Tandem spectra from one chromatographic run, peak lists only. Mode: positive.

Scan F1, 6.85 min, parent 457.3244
98.0539 0.602 | 154.0719 0.399 | 162.0058 0.429 | 191.1795 0.399 | 202.8098 0.406 | 203.0834 0.376 | 215.1744 0.474 | 241.0676 0.444 | 243.1144 0.399 | 278.1645 0.421 | 343.2162 0.496 | 379.3260 0.406 | 383.3520 0.384 | 385.2410 0.406 | 399.3069 0.556 | 437.2977 0.466 | 437.3404 0.594 | 438.3389 0.579 | 438.3743 0.684 | 439.2779 0.714 | 441.3425 0.466 | 455.3458 1.000

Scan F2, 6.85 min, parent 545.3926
133.0994 0.016 | 228.1267 0.014 | 233.0873 0.026 | 237.1584 0.020 | 277.0763 0.020 | 319.1135 0.020 | 319.1435 0.020 | 337.0995 0.072 | 338.0953 0.027 | 355.2706 0.016 | 365.0922 0.020 | 452.8767 0.015 | 467.2156 0.015 | 487.2910 0.024 | 487.3177 0.021 | 525.2301 0.014 | 525.3322 0.019 | 525.3904 0.022 | 542.4393 0.019 | 543.3295 0.021 | 543.4384 0.019 | 545.3929 1.000

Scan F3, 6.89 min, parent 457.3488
133.1012 0.017 | 154.0943 0.019 | 167.1358 0.021 | 174.9383 0.016 | 189.1652 0.027 | 207.1086 0.025 | 207.1730 0.100 | 208.1749 0.018 | 229.1576 0.055 | 230.1541 0.038 | 231.1420 0.023 | 231.1742 0.019 | 233.1497 0.059 | 234.1497 0.019 | 247.1644 0.028 | 344.1737 0.016 | 437.2443 0.017 | 437.2903 0.020 | 437.3305 0.032 | 441.2971 0.023 | 455.3446 0.271 | 457.3477 1.000

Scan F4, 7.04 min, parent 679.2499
337.1017 0.513 | 338.1024 0.104 | 365.1340 1.000 | 366.1356 0.228 | 677.4791 0.592

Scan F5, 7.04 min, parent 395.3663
123.0026 0.131 | 125.1201 0.117 | 132.0714 0.115 | 138.1344 0.143 | 145.1021 0.161 | 155.0922 0.121 | 167.1305 0.113 | 171.1177 0.196 | 178.1138 0.115 | 193.1937 0.151 | 195.1228 0.476 | 198.1272 0.147 | 209.2266 0.121 | 249.1410 0.115 | 293.1908 0.159 | 303.1780 0.121 | 337.0938 0.109 | 376.2390 0.141 | 377.3224 1.000 | 378.3177 0.258 | 393.2492 0.131 | 393.3022 0.276

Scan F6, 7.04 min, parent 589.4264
149.1349 0.011 | 208.1217 0.011 | 249.1906 0.011 | 251.1203 0.011 | 261.0959 0.014 | 265.2455 0.013 | 277.2674 0.012 | 299.2746 0.013 | 307.1992 0.012 | 333.2050 0.011 | 338.1030 0.012 | 409.2121 0.012 | 409.2429 0.018 | 409.3430 0.181 | 410.3431 0.037 | 411.3638 0.011 | 427.3633 0.034 | 428.3511 0.020 | 431.6956 0.013 | 587.3674 0.016 | 587.4114 0.021 | 589.4261 1.000

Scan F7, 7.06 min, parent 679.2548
337.1029 0.530 | 338.1062 0.205 | 365.0519 0.039 | 365.1353 1.000 | 366.1347 0.223 | 367.1374 0.064 | 677.4686 0.294

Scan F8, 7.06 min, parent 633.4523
170.1698 0.013 | 179.0782 0.014 | 191.1048 0.013 | 261.1046 0.017 | 287.1432 0.013 | 305.1668 0.016 | 317.1691 0.015 | 337.1023 0.149 | 338.1154 0.042 | 360.1222 0.013 | 390.1692 0.014 | 455.2105 0.014 | 455.3656 0.015 | 615.4163 0.015 | 630.1966 0.015 | 630.2362 0.023 | 630.3961 0.016 | 630.4558 0.025 | 631.3118 0.019 | 631.3781 0.024 | 631.4433 0.032 | 633.4510 1.000

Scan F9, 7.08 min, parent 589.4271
97.0967 0.014 | 167.1425 0.016 | 189.1044 0.020 | 207.1039 0.014 | 215.1424 0.017 | 217.1886 0.019 | 229.1613 0.015 | 235.2061 0.014 | 256.2610 0.041 | 257.2598 0.020 | 257.2831 0.018 | 291.1555 0.016 | 293.2126 0.018 | 324.2173 0.020 | 337.1055 0.101 | 337.2325 0.016 | 377.2082 0.014 | 479.2320 0.014 | 587.2574 0.014 | 587.3107 0.026 | 587.4008 0.024 | 589.4247 1.000

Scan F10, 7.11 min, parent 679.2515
337.0391 0.031 | 337.1032 0.574 | 338.1090 0.128 | 339.1087 0.030 | 365.1319 1.000 | 366.1359 0.192 | 367.1164 0.033 | 677.3509 0.040 | 677.4781 0.338

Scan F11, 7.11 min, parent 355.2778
90.0548 0.068 | 125.0695 0.095 | 133.1061 0.101 | 141.1225 0.073 | 171.0669 0.080 | 172.9912 0.072 | 179.1444 0.099 | 182.0792 0.064 | 195.0961 0.102 | 197.1716 0.071 | 204.1869 0.066 | 222.9989 0.076 | 239.2171 0.084 | 247.1543 0.066 | 265.2534 0.097 | 266.2829 0.106 | 281.2610 0.082 | 331.2993 0.131 | 337.3033 0.063 | 353.1732 0.063 | 353.2533 0.107 | 355.2824 1.000

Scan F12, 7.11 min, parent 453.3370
89.0600 0.057 | 107.0719 0.039 | 129.0429 0.042 | 133.0874 0.087 | 183.1291 0.039 | 187.1147 0.037 | 235.2034 0.051 | 381.3173 0.039 | 392.3506 0.038 | 393.3496 0.038 | 395.2077 0.072 | 415.3499 0.056 | 433.2639 0.038 | 435.3121 0.049 | 435.3537 0.158 | 436.3726 0.049 | 437.2778 0.039 | 437.3735 0.049 | 450.9228 0.042 | 451.1013 0.050 | 451.2622 1.000 | 451.3510 0.044

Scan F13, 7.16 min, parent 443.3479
93.0690 0.513 | 95.0858 0.400 | 97.0986 0.506 | 130.0474 0.387 | 189.0938 0.666 | 191.1039 0.427 | 229.1485 0.473 | 233.0644 0.860 | 243.0820 0.433 | 251.1971 0.447 | 267.1522 0.400 | 287.1058 0.420 | 297.2206 0.467 | 311.1957 0.373 | 315.0943 0.586 | 333.0966 0.560 | 409.2909 0.447 | 411.3518 0.653 | 425.3421 1.000 | 427.3272 0.646 | 427.3578 0.713 | 441.3188 0.740

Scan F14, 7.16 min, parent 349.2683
85.0971 0.206 | 113.1274 0.175 | 127.1518 0.200 | 133.0790 0.132 | 134.0706 0.154 | 151.0972 0.717 | 155.1830 0.219 | 161.1297 0.191 | 205.1454 0.194 | 241.1968 0.194 | 253.0452 0.182 | 277.2115 0.215 | 286.0645 0.157 | 309.1805 0.129 | 309.2260 0.209 | 327.1270 0.145 | 333.1326 0.123 | 333.2694 0.166 | 333.2931 0.351 | 347.2528 0.169 | 347.2952 0.166 | 349.2718 1.000

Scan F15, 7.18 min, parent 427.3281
99.1200 0.667 | 161.0964 0.889 | 164.1163 1.000 | 171.0897 0.555 | 173.1270 0.777 | 175.1103 0.950 | 195.1788 0.530 | 197.1762 0.642 | 223.1994 0.617 | 228.1299 0.777 | 229.1540 0.630 | 246.1522 0.605 | 251.1577 0.555 | 265.2506 0.543 | 285.1955 0.568 | 299.2532 0.777 | 317.1991 0.617 | 409.3423 0.777 | 410.2441 0.667 | 410.3621 0.568 | 411.1789 0.543 | 425.2492 0.667

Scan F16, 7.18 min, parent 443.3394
173.1293 0.482 | 179.0665 0.439 | 189.0954 0.381 | 189.1236 0.403 | 192.1428 0.403 | 205.1104 0.497 | 225.1423 0.403 | 233.0759 0.691 | 234.0625 0.403 | 263.2356 0.410 | 283.2348 0.605 | 285.1823 1.000 | 313.2701 0.590 | 325.2577 0.410 | 381.3588 0.453 | 390.3254 0.389 | 406.3152 0.468 | 423.3570 0.417 | 425.3197 0.792 | 427.3640 0.504 | 441.3007 0.756 | 441.3486 0.806

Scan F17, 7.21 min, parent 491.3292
105.0655 0.089 | 208.0916 0.105 | 211.0686 0.163 | 211.0953 1.000 | 212.0977 0.167 | 239.1038 0.105 | 283.1420 0.110 | 301.2306 0.142 | 303.2371 0.083 | 371.2131 0.085 | 390.3262 0.104 | 419.3351 0.113 | 464.2919 0.102 | 471.4243 0.096 | 472.3161 0.086 | 478.2714 0.089 | 488.3288 0.089 | 488.3676 0.160 | 489.1798 0.088 | 489.3029 0.300 | 489.3590 0.104 | 491.3252 0.740

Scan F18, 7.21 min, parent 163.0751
105.0300 0.449 | 163.0738 1.000

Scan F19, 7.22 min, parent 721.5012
103.0301 0.138 | 211.2037 0.115 | 267.0912 0.142 | 297.2466 0.140 | 315.1951 0.126 | 337.0350 0.132 | 337.1043 0.600 | 338.0979 0.247 | 353.0416 0.115 | 362.2615 0.118 | 365.1086 0.252 | 365.1229 0.287 | 393.1881 0.130 | 405.2812 0.204 | 407.3055 0.188 | 410.3004 0.159 | 479.2698 0.128 | 507.4097 0.124 | 549.4785 0.344 | 550.4566 0.241 | 719.4576 0.410 | 721.4948 1.000

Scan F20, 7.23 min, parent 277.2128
95.0877 0.292 | 109.0946 0.191 | 147.1182 0.109 | 161.1342 0.401 | 191.0833 0.064 | 200.1105 0.127 | 209.1498 0.270 | 219.2218 0.142 | 277.2125 1.000

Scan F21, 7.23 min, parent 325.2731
97.0754 0.760 | 101.0603 0.880 | 153.0891 0.320 | 174.1104 0.680 | 191.1400 0.840 | 193.1537 0.293 | 193.2006 1.000 | 207.1621 0.627 | 211.1780 0.560 | 226.1361 0.240 | 247.0588 0.760 | 256.2618 0.467 | 265.0821 0.773 | 265.2538 0.920 | 277.2133 0.667 | 279.2268 0.720 | 282.2784 0.733 | 289.1810 0.347 | 307.1784 0.946 | 309.2163 0.480 | 323.1827 0.573 | 323.2299 0.813

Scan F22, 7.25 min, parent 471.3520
111.0830 0.594 | 125.0856 0.514 | 151.0748 0.604 | 152.1146 0.640 | 163.1165 0.559 | 171.0542 0.694 | 205.1618 0.531 | 259.1975 0.514 | 262.1118 0.594 | 289.1217 0.622 | 313.2865 0.640 | 327.2880 0.937 | 337.2221 0.766 | 402.0931 0.649 | 411.3167 0.865 | 435.3148 0.523 | 435.3657 0.604 | 453.2914 0.838 | 453.3195 0.694 | 464.3024 0.514 | 469.3114 1.000 | 469.3578 0.883

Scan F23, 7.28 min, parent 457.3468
159.1104 0.037 | 173.1352 0.051 | 189.1571 0.032 | 271.1516 0.035 | 419.3324 0.030 | 421.3486 0.150 | 437.3340 0.089 | 439.3563 0.099 | 440.3538 0.053 | 455.3476 1.000 | 457.3438 0.175

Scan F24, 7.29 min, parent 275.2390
259.1303 1.000

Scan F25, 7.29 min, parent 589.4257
97.1019 0.048 | 157.1009 0.045 | 169.1078 0.043 | 171.1200 0.050 | 261.0895 0.039 | 277.2337 0.044 | 288.2513 0.046 | 296.2300 0.047 | 315.2798 0.044 | 317.1670 0.050 | 337.1035 0.071 | 365.1482 0.039 | 411.3504 0.133 | 412.3362 0.037 | 412.3627 0.057 | 414.2887 0.037 | 570.4420 0.052 | 586.5217 0.048 | 587.3422 0.037 | 587.3820 0.058 | 587.4292 0.069 | 589.4246 1.000

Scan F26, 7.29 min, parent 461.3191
91.0533 0.052 | 109.0710 0.041 | 111.0822 0.043 | 131.0787 0.038 | 175.1496 0.050 | 177.1626 0.044 | 210.1360 0.043 | 229.1821 0.037 | 275.2315 0.050 | 287.2148 0.043 | 319.2355 0.044 | 423.3451 0.042 | 427.3117 0.037 | 440.3550 0.075 | 441.2945 0.063 | 442.3530 0.058 | 443.3554 0.058 | 444.3549 0.045 | 458.2215 0.040 | 459.2981 0.038 | 459.3611 0.074 | 461.3206 1.000

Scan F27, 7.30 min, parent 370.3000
95.0840 0.919 | 97.0950 0.767 | 104.0565 0.767 | 104.0691 0.864 | 107.0794 0.575 | 135.1215 0.548 | 137.1350 0.740 | 180.9916 0.672 | 183.1032 0.699 | 184.1516 0.575 | 208.2124 0.795 | 245.2225 0.672 | 265.2545 0.891 | 279.2337 0.781 | 290.2931 0.617 | 295.3027 1.000 | 308.2959 0.589 | 317.2883 0.658 | 353.2090 0.726 | 353.3227 0.987 | 368.2657 0.589 | 368.3146 0.850

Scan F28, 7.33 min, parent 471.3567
97.0658 0.231 | 183.1349 0.242 | 185.0796 0.231 | 189.1115 0.295 | 191.1434 0.310 | 195.1026 0.235 | 233.0574 0.246 | 261.1097 0.329 | 281.2451 0.481 | 299.1856 0.231 | 299.2663 0.527 | 373.2250 0.258 | 411.3223 0.553 | 412.3352 0.231 | 425.2832 0.269 | 438.2996 0.231 | 453.3290 0.265 | 454.3063 0.254 | 454.3451 0.280 | 469.3196 1.000 | 469.3760 0.511 | 469.4173 0.273

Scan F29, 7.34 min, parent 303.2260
163.0854 0.747 | 165.1238 0.705 | 182.1697 0.634 | 201.1437 1.000 | 207.1810 0.662 | 235.1808 0.761 | 242.9760 0.564 | 268.2210 0.676 | 269.1987 0.578 | 283.1653 0.451 | 285.2178 0.535 | 301.0942 0.845

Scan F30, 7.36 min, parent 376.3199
87.0377 0.104 | 103.0458 0.114 | 107.0721 0.116 | 121.0634 0.269 | 129.0443 0.093 | 138.0785 0.203 | 149.0736 0.108 | 175.0770 0.089 | 185.1304 0.104 | 201.1270 0.068 | 213.1645 0.097 | 224.1699 0.077 | 297.1983 0.124 | 311.2029 0.070 | 312.2034 0.130 | 315.0482 0.079 | 332.2528 0.097 | 333.1420 0.095 | 337.1170 0.073 | 337.2297 0.075 | 374.1499 0.075 | 376.3144 1.000

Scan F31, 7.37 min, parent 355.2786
77.0101 0.070 | 107.0850 0.056 | 118.0832 0.271 | 119.0841 0.082 | 185.1550 0.052 | 193.0942 0.070 | 199.1738 0.058 | 207.1772 0.059 | 222.0404 0.096 | 240.2243 0.066 | 265.2529 0.138 | 280.2342 0.040 | 314.2951 0.058 | 321.2625 0.056 | 326.2393 0.048 | 331.2563 0.077 | 331.2909 0.093 | 336.2068 0.051 | 337.2360 0.068 | 339.2856 0.045 | 353.2455 0.066 | 355.2791 1.000

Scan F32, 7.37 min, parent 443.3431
84.0862 0.353 | 101.0553 0.359 | 114.0648 0.395 | 117.0650 0.359 | 135.1236 0.419 | 156.0910 0.335 | 233.0857 0.521 | 241.1151 0.377 | 245.1147 0.437 | 251.1577 0.509 | 263.2397 0.365 | 278.1783 0.341 | 283.1305 0.407 | 295.1255 0.341 | 302.2978 0.353 | 327.2256 0.419 | 336.2666 0.395 | 375.2050 0.467 | 427.3727 0.413 | 441.3020 0.838 | 441.3241 1.000 | 441.3774 0.437

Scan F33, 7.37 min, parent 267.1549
80.0580 0.079 | 149.0733 0.137 | 251.1249 0.171 | 267.1580 1.000

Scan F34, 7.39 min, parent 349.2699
151.0712 0.053 | 151.0975 0.277 | 155.1828 0.076 | 159.0824 0.045 | 178.1678 0.057 | 233.1098 0.055 | 241.2504 0.063 | 279.2793 0.057 | 324.7068 0.067 | 331.2956 0.046 | 333.2838 0.048 | 334.2156 0.049 | 347.1813 0.036 | 347.2520 0.041 | 347.3023 0.103 | 349.2680 1.000

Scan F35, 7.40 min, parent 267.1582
123.0971 0.926 | 145.0634 0.963 | 175.1418 0.611 | 224.1960 0.945 | 249.0589 0.704 | 249.1310 0.796 | 249.2267 0.648 | 265.2369 1.000

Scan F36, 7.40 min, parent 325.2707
131.0808 0.016 | 141.0932 0.011 | 163.1412 0.023 | 165.1263 0.020 | 166.1741 0.021 | 173.0971 0.014 | 213.1851 0.027 | 221.2196 0.012 | 227.1795 0.012 | 239.0110 0.012 | 264.0312 0.017 | 267.1531 0.020 | 269.1357 0.017 | 270.0932 0.018 | 279.2310 0.024 | 281.2562 0.014 | 283.2575 0.018 | 289.2129 0.010 | 289.2839 0.013 | 323.1799 0.015 | 323.2375 0.080 | 325.2696 1.000

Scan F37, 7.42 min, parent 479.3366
103.0755 0.335 | 198.1461 0.275 | 222.1196 0.275 | 267.2024 0.316 | 274.1018 0.261 | 293.1826 0.312 | 311.2477 0.280 | 319.1917 0.316 | 350.2357 0.312 | 361.2205 0.266 | 415.3057 0.312 | 431.3371 0.321 | 439.3508 0.344 | 441.3405 0.610 | 459.3568 0.349 | 461.3604 0.339 | 463.3570 0.271 | 476.2938 0.293 | 477.2249 0.271 | 477.2995 1.000 | 477.3521 0.495 | 479.3434 0.532

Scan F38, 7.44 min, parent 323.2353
83.0901 0.269 | 95.0834 0.202 | 107.0902 0.153 | 123.0856 0.280 | 147.1233 0.198 | 171.1215 0.224 | 211.2615 0.086 | 226.7976 0.164 | 245.2111 0.168 | 262.2256 0.134 | 263.2322 0.179 | 265.2443 0.254 | 277.2062 0.146 | 307.2546 0.172 | 321.2465 0.239 | 323.2324 1.000

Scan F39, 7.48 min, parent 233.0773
232.9801 0.063 | 233.0450 0.194 | 233.0762 1.000 | 233.1359 0.029 | 233.1997 0.023

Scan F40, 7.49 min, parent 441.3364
95.0887 0.569 | 135.1190 0.679 | 155.0668 0.605 | 163.0707 0.651 | 165.0925 0.605 | 177.1157 0.697 | 181.1442 0.688 | 185.1294 0.651 | 221.0714 0.651 | 222.1729 0.642 | 223.1662 0.697 | 233.1747 0.597 | 239.1454 0.578 | 269.2544 0.587 | 315.1490 0.670 | 396.3301 0.707 | 421.3098 0.642 | 422.2682 0.633 | 423.3257 0.908 | 423.3612 0.816 | 425.3536 0.816 | 439.3188 1.000

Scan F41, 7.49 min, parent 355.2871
107.0895 0.408 | 117.0457 0.467 | 135.1216 0.325 | 179.1373 0.408 | 222.0620 0.266 | 246.2309 0.248 | 267.2608 0.237 | 283.2637 0.379 | 313.2901 0.343 | 331.1933 0.290 | 331.2721 0.692 | 331.3001 0.479 | 331.3342 0.314 | 332.2752 0.225 | 332.3115 0.290 | 335.2958 1.000 | 336.3067 0.308 | 339.3468 0.225 | 349.3228 0.248 | 353.2535 0.621 | 353.2782 0.609 | 353.3175 0.361

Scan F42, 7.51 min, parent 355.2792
105.0187 0.052 | 131.0828 0.066 | 151.1036 0.086 | 164.1149 0.068 | 245.2262 0.037 | 279.2312 0.078 | 281.1976 0.056 | 295.2811 0.071 | 303.1928 0.046 | 313.2668 0.039 | 314.2946 0.060 | 315.2906 0.046 | 317.2881 0.049 | 319.3086 0.067 | 324.2810 0.080 | 331.2325 0.053 | 331.2994 0.105 | 332.3104 0.082 | 335.2803 0.060 | 353.2465 0.041 | 353.3239 0.068 | 355.2799 1.000

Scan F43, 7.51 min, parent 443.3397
93.0733 0.274 | 109.1030 0.244 | 111.0951 0.132 | 121.1056 0.143 | 122.0701 0.134 | 161.1364 0.138 | 191.1784 0.237 | 203.1858 0.417 | 219.1749 0.248 | 233.0807 0.246 | 273.1875 0.136 | 301.2141 0.333 | 345.2780 0.257 | 385.3198 0.155 | 399.2768 0.130 | 405.3490 0.138 | 423.3652 0.305 | 425.3665 0.134 | 441.2925 0.155 | 441.3315 0.616 | 441.3661 0.367 | 443.3389 1.000

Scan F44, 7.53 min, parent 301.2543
82.0728 1.000 | 83.0931 0.328 | 97.0849 0.437 | 145.0804 0.797 | 167.1498 0.891 | 204.1595 0.437 | 211.2127 0.375 | 238.1438 0.812 | 263.2098 0.609

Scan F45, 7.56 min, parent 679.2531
337.1061 0.534 | 338.1079 0.084 | 365.1342 1.000 | 366.1286 0.159 | 677.4935 0.043

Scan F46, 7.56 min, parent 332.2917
75.0388 0.193 | 95.0866 0.193 | 105.0294 0.166 | 105.0680 0.233 | 149.0320 0.243 | 149.0602 1.000 | 151.0848 0.100 | 179.1388 0.100 | 219.8596 0.183 | 235.0642 0.063 | 241.2566 0.123 | 303.2121 0.130 | 313.2982 0.106 | 315.2535 0.120 | 330.1592 0.183 | 332.2874 0.528

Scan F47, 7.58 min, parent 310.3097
88.1032 0.255 | 101.0928 0.205 | 111.0797 0.174 | 115.0738 0.147 | 135.1226 0.154 | 150.0688 0.321 | 169.1578 0.116 | 186.0508 0.042 | 191.1681 0.120 | 212.1923 0.216 | 213.1895 0.270 | 220.1854 0.185 | 224.1438 0.178 | 230.9927 0.093 | 245.0419 0.143 | 251.2679 0.116 | 255.1739 0.162 | 290.1544 0.100 | 292.1677 0.255 | 308.2607 0.070 | 310.3074 1.000

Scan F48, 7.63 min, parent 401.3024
97.0444 0.140 | 131.0870 0.200 | 133.0863 0.155 | 147.1107 0.190 | 169.0878 0.167 | 177.1230 0.169 | 185.1362 0.142 | 187.0625 0.136 | 188.1472 0.171 | 201.1570 0.146 | 242.1994 0.322 | 255.2139 0.173 | 381.3454 0.699 | 382.3623 0.388 | 383.3317 0.215 | 383.3600 0.163 | 385.2914 0.157 | 399.2021 0.180 | 399.2822 0.422 | 399.3127 1.000 | 399.3588 0.906 | 401.3026 0.825

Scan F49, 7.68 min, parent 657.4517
170.1243 0.068 | 173.1312 0.059 | 189.1181 0.071 | 234.1669 0.064 | 240.1374 0.092 | 241.0046 0.093 | 245.1299 0.069 | 293.1984 0.124 | 295.2206 0.067 | 323.2374 0.073 | 363.2826 0.065 | 365.1293 0.064 | 415.2347 0.064 | 485.3145 0.068 | 526.4006 0.068 | 627.4147 0.067 | 637.4566 0.129 | 654.4266 0.081 | 655.2097 0.060 | 655.4077 0.068 | 655.4507 0.075 | 657.4464 1.000

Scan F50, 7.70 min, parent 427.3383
84.0894 0.039 | 123.0923 0.039 | 123.1207 0.095 | 141.1225 0.051 | 147.1203 0.046 | 151.1505 0.048 | 167.0405 0.041 | 172.1213 0.044 | 187.1455 0.044 | 203.1828 0.069 | 217.2132 0.053 | 247.2408 0.051 | 277.2014 0.047 | 288.2058 0.048 | 298.2029 0.048 | 309.1965 0.048 | 384.2916 0.041 | 393.3550 0.086 | 411.3539 0.068 | 425.3042 0.089 | 425.3365 0.086 | 427.3349 1.000

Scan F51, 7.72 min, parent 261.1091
120.0891 0.086 | 207.1423 0.084 | 225.1527 0.087 | 245.1971 0.067 | 261.1075 1.000

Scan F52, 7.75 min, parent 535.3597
91.0461 0.056 | 185.1105 0.060 | 191.0916 0.048 | 220.1783 0.045 | 221.1391 0.056 | 225.0655 0.047 | 235.1241 0.046 | 251.1150 0.049 | 252.1657 0.046 | 293.2654 0.049 | 325.2748 0.081 | 335.2129 0.153 | 367.2766 0.047 | 377.2613 0.064 | 391.2163 0.045 | 515.1929 0.047 | 519.3793 0.050 | 532.4436 0.049 | 533.2878 0.139 | 533.3736 0.462 | 533.4457 0.065 | 535.3541 1.000

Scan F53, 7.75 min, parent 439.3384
121.0929 0.079 | 123.0811 0.070 | 123.1161 0.071 | 145.1033 0.066 | 149.1345 0.065 | 155.1012 0.093 | 163.1526 0.065 | 171.0754 0.086 | 183.0950 0.065 | 189.0967 0.069 | 195.1198 0.065 | 231.1811 0.076 | 239.1050 0.081 | 259.2397 0.091 | 282.2320 0.065 | 310.1706 0.064 | 346.2492 0.070 | 421.2720 0.085 | 423.3315 0.073 | 437.3269 0.398 | 437.3759 0.111 | 439.3390 1.000

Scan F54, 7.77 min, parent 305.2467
140.9809 0.610 | 145.0722 0.516 | 183.8711 0.281 | 198.1636 0.938 | 289.2677 1.000 | 303.0834 0.485

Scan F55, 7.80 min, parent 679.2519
105.0334 0.031 | 159.1244 0.030 | 213.1507 0.047 | 217.2099 0.030 | 268.0664 0.036 | 337.0245 0.046 | 337.1074 0.518 | 337.2668 0.032 | 338.1113 0.171 | 339.1091 0.046 | 365.0568 0.060 | 365.1367 1.000 | 366.0944 0.035 | 366.1452 0.202 | 367.1426 0.044 | 407.1906 0.030 | 617.4342 0.030 | 675.4536 0.046 | 676.4611 0.094 | 677.3980 0.057 | 677.4489 0.099 | 677.5047 0.044

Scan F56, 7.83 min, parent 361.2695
99.8631 0.034 | 105.0231 0.036 | 163.0760 0.430 | 164.0640 0.029 | 173.0552 0.036 | 180.8777 0.041 | 223.7635 0.014 | 248.2554 0.020 | 267.2339 0.044 | 281.1137 0.014 | 341.2682 0.024 | 341.2996 0.032 | 342.2900 0.058 | 359.2950 0.055 | 361.2668 1.000

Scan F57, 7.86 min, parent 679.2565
337.1035 0.469 | 338.1063 0.099 | 365.1328 1.000 | 366.0924 0.047 | 366.1385 0.231 | 677.4344 0.035 | 677.4752 0.081

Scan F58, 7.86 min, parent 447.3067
106.0253 0.114 | 167.0675 0.250 | 175.1405 0.099 | 179.0704 0.094 | 227.1779 0.114 | 235.1536 0.092 | 235.2462 0.104 | 285.2661 0.090 | 291.2633 0.128 | 292.0947 0.126 | 303.1618 0.175 | 303.2313 1.000 | 304.2307 0.199 | 317.2469 0.122 | 318.2545 0.090 | 348.3395 0.090 | 389.0874 0.099 | 427.3547 0.095 | 445.2141 0.631 | 445.2914 0.272 | 445.3329 0.344 | 447.3125 0.298

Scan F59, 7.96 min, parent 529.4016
109.0999 0.047 | 123.1051 0.031 | 151.1110 0.045 | 172.0984 0.037 | 174.1369 0.033 | 175.1554 0.031 | 201.1608 0.034 | 205.1569 0.040 | 215.1217 0.046 | 283.2654 0.035 | 330.1964 0.039 | 330.2560 0.038 | 331.1894 0.036 | 339.2914 0.033 | 419.2949 0.039 | 449.3317 0.040 | 467.3523 0.099 | 490.4330 0.034 | 491.4601 0.034 | 527.3028 0.035 | 527.3824 0.061 | 529.4048 1.000

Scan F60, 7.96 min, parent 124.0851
124.0859 1.000

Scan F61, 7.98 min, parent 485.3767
95.0851 0.029 | 147.0574 0.026 | 193.1994 0.025 | 199.1187 0.028 | 223.0992 0.026 | 225.0567 0.026 | 266.1538 0.028 | 269.2463 0.026 | 313.2414 0.032 | 317.1373 0.032 | 335.2618 0.025 | 396.3603 0.025 | 429.3742 0.023 | 429.4080 0.026 | 443.3123 0.026 | 465.3556 0.040 | 466.3608 0.031 | 468.2952 0.026 | 482.3789 0.029 | 483.3328 0.046 | 483.4018 0.025 | 485.3725 1.000

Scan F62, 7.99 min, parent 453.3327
135.1196 0.167 | 163.1571 0.087 | 174.1369 0.065 | 183.1114 0.098 | 183.1647 0.082 | 193.1949 0.079 | 229.1469 0.062 | 247.2402 0.059 | 283.2220 0.065 | 310.2142 0.074 | 331.2737 0.068 | 397.2664 0.088 | 409.3056 0.068 | 411.3564 0.093 | 419.3915 0.061 | 420.3322 0.073 | 427.3609 0.112 | 428.3211 0.079 | 435.3641 0.078 | 451.2669 0.064 | 451.3637 0.068 | 453.3278 1.000

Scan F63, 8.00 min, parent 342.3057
97.0975 0.105 | 105.0339 0.109 | 109.1065 0.076 | 121.1011 0.074 | 127.0822 0.058 | 135.1181 0.103 | 153.1280 0.051 | 163.0754 1.000 | 172.1725 0.055 | 209.2287 0.051 | 237.1587 0.048 | 239.2404 0.056 | 265.2332 0.124 | 265.2529 0.283 | 266.2574 0.053 | 281.1982 0.055 | 283.2611 0.058 | 284.2634 0.049 | 323.2813 0.159 | 324.2938 0.076 | 325.3025 0.056 | 340.0486 0.104

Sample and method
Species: Homo sapiens
Instrument: maXis
Run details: clinical group: deceased; treatment: decomposition of donor body outdoors; material: skin swab; extract: 80% methanol; method: reverse phase C18, positive ESI, maXis II
Study: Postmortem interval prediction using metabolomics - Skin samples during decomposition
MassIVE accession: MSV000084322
